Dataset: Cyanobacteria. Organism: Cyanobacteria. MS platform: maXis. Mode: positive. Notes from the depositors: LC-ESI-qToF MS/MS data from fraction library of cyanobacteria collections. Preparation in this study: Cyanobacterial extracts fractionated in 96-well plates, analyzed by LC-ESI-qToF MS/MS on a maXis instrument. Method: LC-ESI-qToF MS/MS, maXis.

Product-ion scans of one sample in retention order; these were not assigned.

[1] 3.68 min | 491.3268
MZ = 136.0082, 197.0908, 233.9065, 237.0432, 255.1941, 257.1616, 258.1659, 258.2331, 259.1326, 259.1641, 281.9352, 288.9237, 291.1440, 292.1444, 292.2033, 335.9213, 369.8913, 379.2787, 395.1810, 396.8705, 404.3358, 410.2616, 411.2286, 425.9487, 448.4993, 489.3111
I = 3, 4, 4, 5, 4, 100, 17, 3, 4, 4, 5, 3, 12, 4, 4, 4, 4, 4, 3, 4, 3, 3, 3, 3, 3, 3

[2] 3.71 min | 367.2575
MZ = 98.0596, 105.0710, 137.1293, 138.8970, 150.0649, 155.0775, 161.9989, 168.9238, 172.1023, 196.8981, 207.1003, 210.1857, 230.0627, 232.9336, 234.1765, 242.1326, 246.9850, 257.1652, 261.1423, 264.1324, 265.1912, 281.1272, 291.1496, 295.2837, 302.1532, 303.1885, 306.8767, 311.9953, 319.1586, 330.1933, 350.2661, 352.2471, 364.2554, 365.1813, 365.2194, 367.2598
I = 15, 10, 11, 10, 10, 13, 11, 12, 13, 11, 20, 12, 14, 11, 9, 12, 13, 23, 18, 15, 11, 11, 12, 14, 13, 11, 11, 13, 14, 13, 9, 51, 11, 11, 10, 100

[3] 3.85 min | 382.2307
MZ = 95.0459, 101.0043, 129.0728, 130.1219, 144.1031, 188.0980, 193.0436, 205.0835, 212.1964, 217.1444, 223.8919, 234.1816, 237.1015, 241.9376, 245.1212, 270.8936, 272.1760, 278.2082, 280.1636, 283.0561, 286.1620, 291.1565, 292.0980, 297.2352, 304.2257, 305.2055, 318.2385, 319.2431, 325.0848, 327.1263, 327.1911, 339.1783, 340.7245, 367.2245, 367.2969, 380.2386
I = 35, 31, 41, 40, 30, 38, 30, 30, 32, 34, 32, 38, 35, 32, 27, 26, 34, 36, 31, 27, 27, 42, 32, 28, 27, 27, 85, 54, 38, 27, 29, 33, 27, 32, 27, 100

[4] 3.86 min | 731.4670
MZ = 154.0902, 169.0015, 199.0854, 209.0300, 225.1026, 234.1810, 245.0713, 251.9077, 298.1843, 330.2350, 362.2312, 363.2348, 364.2444, 375.2385, 390.2226, 391.8748, 392.2404, 393.1002, 393.2439, 394.2561, 408.2315, 433.1595, 460.2257, 473.1200, 536.7763, 554.7843, 563.2311, 582.7642, 618.7230, 639.3486, 641.0659, 672.9539, 685.3297, 694.3943, 729.4467
I = 2, 3, 2, 3, 2, 2, 2, 3, 3, 3, 24, 6, 3, 2, 3, 2, 100, 3, 31, 9, 2, 2, 2, 3, 3, 3, 3, 2, 2, 2, 2, 2, 3, 2, 2

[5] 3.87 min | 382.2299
MZ = 141.0661, 148.0750, 212.2020, 213.2034, 228.0961, 237.0192, 240.1920, 243.0507, 260.1985, 261.1653, 269.1215, 276.2005, 276.8062, 288.2376, 304.1256, 304.2332, 305.1365, 318.2398, 319.2376, 319.6857, 330.8742, 339.1985, 342.1889, 379.1982, 379.2758, 380.2441
I = 19, 18, 21, 23, 20, 20, 18, 18, 27, 16, 17, 20, 21, 16, 18, 19, 16, 100, 15, 28, 28, 17, 20, 20, 17, 12

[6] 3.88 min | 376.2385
MZ = 124.1108, 129.1069, 157.1439, 158.1064, 160.8789, 181.1618, 212.1987, 212.2368, 213.2032, 214.2103, 220.1703, 226.9492, 233.0616, 234.1844, 235.1782, 265.9702, 275.1232, 283.8373, 285.0222, 290.2306, 302.2022, 311.1036, 371.6513, 373.2046, 374.1495, 374.2263, 374.2790
I = 37, 34, 32, 35, 34, 33, 35, 37, 74, 32, 33, 35, 33, 100, 35, 37, 41, 35, 45, 36, 34, 42, 45, 26, 41, 56, 41

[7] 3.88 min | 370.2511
MZ = 79.1017, 99.0775, 107.0863, 115.0760, 125.0999, 128.1093, 142.1210, 143.0645, 143.1457, 144.0747, 144.1033, 156.1394, 157.1419, 166.0496, 172.0942, 176.9724, 181.1537, 183.1119, 187.1142, 212.2005, 213.2040, 214.2101, 257.9779, 258.0450, 263.1214, 266.1714, 291.1434, 305.2130, 307.1633, 329.2182, 351.6866, 352.2495, 353.2514, 354.2462, 368.2245
I = 3, 3, 3, 8, 4, 4, 11, 3, 4, 3, 4, 9, 4, 3, 13, 3, 4, 3, 3, 100, 15, 3, 5, 3, 4, 4, 3, 3, 3, 3, 3, 42, 11, 2, 4

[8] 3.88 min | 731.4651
MZ = 226.9523, 234.1892, 285.1432, 323.0181, 330.2337, 331.2418, 362.2294, 363.2327, 364.2410, 374.2240, 376.2471, 377.2464, 378.2533, 381.2435, 382.2702, 390.2274, 392.2406, 392.3484, 393.1965, 393.2419, 394.2408, 395.9164, 404.9093, 432.1129, 526.4703, 542.1212, 555.2917, 560.1095, 669.1243, 707.8659
I = 4, 3, 3, 3, 5, 3, 8, 5, 3, 2, 24, 8, 2, 2, 3, 2, 100, 3, 3, 22, 2, 2, 3, 2, 3, 2, 3, 3, 3, 3

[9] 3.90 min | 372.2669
MZ = 53.0439, 93.0676, 100.1162, 114.0938, 128.1077, 138.1312, 142.1224, 143.0730, 154.0904, 156.1356, 163.1448, 165.0547, 167.0358, 172.0963, 173.1017, 190.1072, 205.7742, 212.2015, 212.2454, 213.2034, 214.2108, 217.1946, 226.2541, 234.1841, 237.1448, 269.1540, 292.1970, 295.1918, 302.2159, 311.9396, 318.1801, 348.9410, 352.2465, 353.2529, 354.2581, 370.2572
I = 3, 3, 4, 3, 5, 3, 6, 3, 5, 6, 5, 3, 3, 5, 3, 3, 4, 100, 3, 11, 3, 4, 3, 3, 4, 4, 3, 3, 3, 3, 5, 3, 11, 5, 7, 13

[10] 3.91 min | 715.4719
MZ = 110.8676, 125.0660, 165.0498, 234.1817, 235.1862, 362.2297, 363.2326, 364.2376, 376.2467, 376.3419, 377.2496, 378.1988, 378.2557, 381.8148
I = 1, 1, 2, 4, 2, 34, 11, 3, 100, 2, 29, 2, 3, 1

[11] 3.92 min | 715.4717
MZ = 165.0479, 234.1825, 235.1864, 362.2307, 363.2344, 364.2362, 376.2459, 377.2491, 378.2525, 379.2513
I = 1, 4, 1, 39, 10, 2, 100, 30, 4, 1

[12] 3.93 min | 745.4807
MZ = 165.0737, 169.1180, 180.8510, 212.2018, 234.1798, 235.1871, 354.1953, 355.1811, 362.2280, 363.2309, 364.2026, 374.2243, 376.2459, 377.0818, 377.2462, 380.6682, 382.2347, 391.1701, 392.2398, 393.2471, 394.2410, 396.2290, 412.2065, 539.8337, 647.4114, 656.0696
I = 9, 6, 7, 6, 8, 11, 6, 7, 9, 7, 6, 5, 61, 7, 27, 7, 7, 6, 100, 23, 10, 6, 6, 7, 8, 6

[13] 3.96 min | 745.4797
MZ = 221.1692, 241.0807, 362.2260, 376.2471, 377.2520, 379.2595, 382.2383, 384.2371, 392.1584, 392.2394, 393.2444, 394.2008, 394.2552, 399.6829, 404.2479, 407.3230, 457.0969, 620.1049, 634.4160, 658.3804, 661.7758, 701.1764, 709.8358, 745.4719
I = 7, 6, 8, 100, 17, 6, 6, 7, 7, 92, 40, 5, 29, 6, 6, 8, 8, 6, 6, 6, 6, 6, 6, 9

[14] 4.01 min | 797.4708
MZ = 177.1709, 224.8163, 230.0510, 243.9326, 307.7459, 322.1707, 336.1846, 362.2303, 376.2462, 376.3303, 377.2492, 378.2585, 392.2147, 396.2093, 408.2440, 411.2132, 412.2309, 438.2326, 441.8776, 443.1839, 444.2336, 445.2401, 447.2112, 449.1832, 461.2288, 470.8763, 534.0689, 590.1538, 618.3525, 693.4252, 703.1816, 729.4914, 747.4542, 749.4944, 761.4804, 765.3849
I = 3, 2, 3, 2, 2, 2, 3, 2, 100, 3, 25, 6, 2, 3, 3, 2, 3, 3, 2, 3, 12, 5, 3, 3, 4, 3, 2, 3, 2, 3, 3, 2, 2, 3, 2, 2

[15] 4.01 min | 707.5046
MZ = 114.1099, 118.0923, 125.0608, 128.1075, 129.1091, 138.0915, 139.0966, 142.1249, 143.0692, 143.1277, 156.1018, 156.1413, 163.1472, 164.1595, 170.1538, 174.1119, 199.1165, 203.9651, 210.9280, 212.2014, 213.2051, 214.2103, 338.2642, 352.8968, 354.2635, 354.3264, 355.1942, 355.2675, 356.2720, 357.1909, 377.2461, 378.2607, 385.1472, 427.2115, 476.1776, 528.2068
I = 2, 2, 7, 3, 2, 3, 2, 12, 6, 2, 8, 10, 2, 2, 2, 5, 2, 2, 2, 94, 15, 3, 3, 2, 100, 2, 2, 26, 6, 2, 2, 2, 2, 3, 2, 2

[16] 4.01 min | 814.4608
MZ = 165.0482, 170.9764, 214.1343, 234.1779, 331.1420, 354.2628, 365.6932, 376.2462, 377.2500, 377.4653, 378.2556, 393.2543, 408.1676, 413.7113, 460.2194, 461.2276, 462.2312, 463.2155, 476.1646, 725.9308, 751.4681
I = 7, 8, 7, 8, 11, 16, 7, 100, 16, 6, 16, 7, 8, 10, 5, 31, 11, 7, 7, 10, 7

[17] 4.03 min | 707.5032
MZ = 125.0573, 125.1083, 128.1092, 142.1270, 143.0746, 143.1253, 156.1020, 156.1378, 157.1068, 169.1854, 174.1151, 181.1576, 182.1623, 208.1909, 212.2010, 213.2052, 214.2142, 234.1810, 255.9359, 270.1770, 285.9940, 318.1748, 336.2393, 354.2628, 355.2681, 355.8568, 356.1534, 356.2676, 373.2451, 376.2502, 377.2501, 408.2078, 448.2051, 494.1998, 519.2700, 588.1055
I = 3, 4, 8, 8, 3, 3, 9, 3, 4, 3, 4, 3, 3, 4, 100, 13, 7, 4, 4, 3, 3, 3, 3, 57, 17, 3, 4, 5, 5, 4, 4, 3, 3, 4, 3, 3

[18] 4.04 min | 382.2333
MZ = 109.1140, 125.0970, 143.1323, 151.1078, 174.1108, 175.9567, 183.0657, 193.0988, 198.0728, 212.1992, 234.1837, 235.1914, 238.9100, 240.1946, 260.1943, 286.1754, 292.2578, 304.1249, 307.2115, 309.1612, 310.1383, 318.2376, 319.1834, 320.1727, 326.7016, 335.2483, 336.1986, 337.1993, 337.7734, 353.2591, 354.2596, 365.1676, 368.2396, 379.2626, 380.2023, 380.2635
I = 28, 43, 40, 26, 30, 26, 31, 30, 28, 78, 31, 28, 33, 27, 30, 28, 29, 27, 26, 29, 31, 41, 31, 36, 29, 31, 35, 26, 41, 27, 84, 29, 31, 100, 34, 60

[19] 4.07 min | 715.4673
MZ = 127.9694, 196.9121, 209.0272, 217.0828, 226.9522, 234.1902, 261.1970, 341.4045, 361.2532, 362.0708, 362.2273, 363.2344, 363.2989, 364.2456, 365.2523, 366.4392, 368.8052, 376.2450, 376.3334, 377.2506, 378.2490, 379.2568, 394.2344, 399.1897, 415.1451, 418.1433, 439.8586, 442.2202, 468.8481, 502.7979, 544.7509, 560.1838, 591.8127, 607.3444, 615.2129, 622.8339
I = 2, 2, 2, 2, 2, 5, 2, 2, 5, 2, 37, 9, 2, 4, 2, 2, 2, 100, 3, 26, 2, 2, 2, 2, 2, 2, 2, 2, 2, 2, 2, 2, 2, 2, 2, 2

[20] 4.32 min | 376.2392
MZ = 107.9675, 132.9410, 133.1063, 138.0634, 156.1349, 165.0541, 166.0572, 167.0683, 195.1067, 195.1734, 197.0353, 234.1824, 235.9539, 243.9823, 251.1662, 255.1595, 257.7349, 260.8951, 279.7876, 285.0120, 296.1877, 298.3049, 308.2454, 308.7104, 315.2526, 318.2742, 343.1540, 364.7119, 366.6835, 374.2253
I = 13, 12, 13, 16, 13, 34, 13, 33, 15, 14, 12, 100, 17, 12, 13, 13, 18, 13, 18, 20, 14, 14, 12, 16, 17, 13, 16, 16, 17, 22

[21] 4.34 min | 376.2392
MZ = 109.0601, 149.1133, 153.0027, 165.0525, 166.8711, 167.0670, 172.9129, 213.2119, 219.0610, 224.1303, 227.2010, 232.1720, 234.0956, 234.1822, 235.0558, 235.0986, 235.1805, 265.1460, 279.1420, 284.7196, 290.9360, 293.1060, 293.9346, 294.9728, 298.9170, 299.1201, 306.9188, 313.6889, 318.1072, 331.1201, 331.7905, 338.1140, 357.1870, 357.3224, 366.8816, 374.2296
I = 7, 9, 6, 12, 9, 16, 9, 6, 8, 7, 6, 8, 7, 100, 8, 8, 13, 8, 7, 7, 8, 7, 12, 8, 9, 7, 7, 9, 6, 8, 9, 7, 7, 8, 9, 16

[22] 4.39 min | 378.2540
MZ = 165.0522, 167.0687, 234.1832, 235.1867, 242.1023, 361.2504, 371.0840, 376.2469
I = 4, 5, 10, 2, 2, 1, 2, 100

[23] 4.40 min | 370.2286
MZ = 174.1114, 201.0199, 212.2051, 215.1026, 247.1140, 257.1764, 282.8392, 291.1925, 293.1099, 294.9529, 295.1954, 296.6748, 324.1032, 348.1277, 351.2857, 352.2527, 354.9605
I = 71, 78, 80, 78, 76, 96, 86, 90, 73, 71, 73, 69, 100, 69, 63, 51, 73

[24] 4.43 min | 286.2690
MZ = 63.9802, 88.1125, 114.0953, 125.0907, 126.9811, 130.1246, 156.0786, 174.0458, 181.1513, 184.1740, 198.1884, 212.2004, 212.2313, 240.1955, 240.9271, 268.0325, 268.2650, 269.2716, 271.2615, 284.2962
I = 5, 6, 6, 5, 5, 5, 5, 4, 4, 11, 10, 12, 7, 4, 5, 5, 100, 14, 5, 4

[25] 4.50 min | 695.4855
MZ = 133.9845, 158.9654, 165.0499, 218.7600, 234.1880, 235.1772, 302.1284, 342.2402, 343.2392, 344.2377, 362.2238, 364.8019, 372.1449, 376.2463, 377.2467, 378.2070, 378.2480, 379.2067, 420.8778, 424.9012, 481.0047, 485.2482, 491.1322, 500.9152, 507.8436, 570.0903, 581.2983, 591.8017, 615.2066, 649.0159, 653.0786
I = 6, 7, 7, 9, 9, 7, 7, 45, 9, 12, 7, 6, 8, 100, 23, 6, 5, 13, 8, 6, 8, 7, 8, 6, 11, 7, 7, 6, 6, 6, 6

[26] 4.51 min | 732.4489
MZ = 185.0311, 234.1848, 342.2368, 362.2305, 376.1719, 376.2452, 376.9124, 377.2482, 378.2598, 379.1735, 379.2021, 379.2587, 380.2077, 380.2672, 382.2686, 396.2711, 468.9289, 534.8125, 585.2111, 621.7800, 729.8590
I = 5, 4, 6, 10, 4, 100, 3, 28, 14, 5, 10, 11, 3, 5, 3, 3, 3, 3, 4, 3, 4

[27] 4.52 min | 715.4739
MZ = 109.1057, 222.2211, 234.1854, 358.2103, 360.2508, 362.2308, 363.2336, 364.2349, 376.2446, 377.2479, 378.2555, 379.2046, 379.2621, 380.2755, 397.3028, 511.7495, 615.1434, 616.8525, 672.3185
I = 4, 2, 4, 3, 3, 100, 27, 7, 23, 8, 17, 8, 4, 3, 4, 3, 2, 3, 3

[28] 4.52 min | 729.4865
MZ = 119.0956, 165.0504, 194.0985, 231.0963, 234.1776, 243.0873, 261.1422, 288.9293, 328.0555, 362.2242, 363.1393, 368.2585, 371.2429, 374.2141, 376.2454, 376.3126, 377.1893, 377.2464, 377.3669, 377.9426, 378.0006, 378.2560, 379.2113, 519.3598, 536.1351, 548.8788, 581.7696, 727.4424
I = 3, 2, 3, 2, 5, 3, 3, 2, 2, 3, 2, 3, 3, 3, 100, 3, 3, 24, 2, 2, 3, 11, 8, 2, 3, 3, 3, 2

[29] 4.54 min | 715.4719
MZ = 145.0582, 181.0224, 213.1976, 234.1837, 235.1903, 327.1412, 357.2775, 360.2512, 361.2570, 362.2310, 363.2309, 364.2329, 365.1759, 365.2406, 373.0069, 376.2475, 377.2509, 377.2937, 378.2593, 379.2094, 379.2744, 439.2208, 449.1454, 507.8589, 533.3289
I = 3, 3, 4, 7, 3, 3, 3, 3, 3, 100, 38, 7, 3, 3, 4, 25, 6, 3, 10, 9, 6, 3, 3, 3, 3

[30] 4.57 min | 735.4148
MZ = 226.9490, 234.1850, 235.1809, 274.2107, 361.1971, 362.9236, 376.1372, 376.2442, 377.2484, 378.2591, 379.2099, 379.2629, 380.2156, 380.2721, 381.2211, 382.2191, 564.7466, 603.1436, 637.7848
I = 4, 5, 4, 3, 4, 4, 3, 100, 22, 15, 20, 11, 7, 6, 5, 4, 4, 4, 4
